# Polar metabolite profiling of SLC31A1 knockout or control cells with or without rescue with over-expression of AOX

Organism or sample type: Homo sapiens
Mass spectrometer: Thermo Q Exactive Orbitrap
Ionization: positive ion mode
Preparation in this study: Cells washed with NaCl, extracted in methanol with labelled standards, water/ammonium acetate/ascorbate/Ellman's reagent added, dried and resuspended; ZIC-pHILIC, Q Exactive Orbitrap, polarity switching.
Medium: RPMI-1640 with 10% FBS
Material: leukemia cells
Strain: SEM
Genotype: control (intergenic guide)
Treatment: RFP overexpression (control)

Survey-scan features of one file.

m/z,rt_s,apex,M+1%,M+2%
400.143,534,2.0e5,-,-
209.077,534,2.0e5,-,-
531.092,534,1.9e5,-,-
430.063,534,1.3e5,-,-
387.089,534,8.6e4,-,-
203.055,534,6.9e4,-,-
743.086,534,6.5e4,-,-
197.056,534,6.2e4,-,-
470.112,534,6.0e4,-,-
147.068,536,2.8e5,-,-
370.051,536,2.7e5,-,-
345.080,536,1.6e5,-,-
442.117,536,1.3e5,-,-
385.073,536,9.0e4,-,-
292.114,536,8.6e4,-,-
393.081,536,8.0e4,-,-
347.057,537,2.9e5,-,-
113.023,537,1.3e5,-,-
316.058,537,1.3e5,-,-
551.074,537,9.9e4,-,-
447.073,537,9.1e4,-,-
375.051,537,8.4e4,-,-
184.181,537,8.1e4,-,-
231.050,537,6.2e4,-,-
151.039,537,6.1e4,-,-
312.092,538,1.9e5,-,-
102.128,538,1.9e5,-,-
327.070,538,1.8e5,-,-
460.053,538,1.5e5,-,-
75.031,538,1.2e5,-,-
366.101,538,8.6e4,-,-
178.123,538,8.5e4,-,-
159.185,538,7.7e4,-,-
119.035,538,6.4e4,-,-
318.080,538,6.3e4,-,-
375.039,540,3.3e5,26,-
848.125,540,1.9e5,-,-
417.067,540,1.1e5,-,-
421.334,540,1.0e5,-,-
73.901,540,8.5e4,-,-
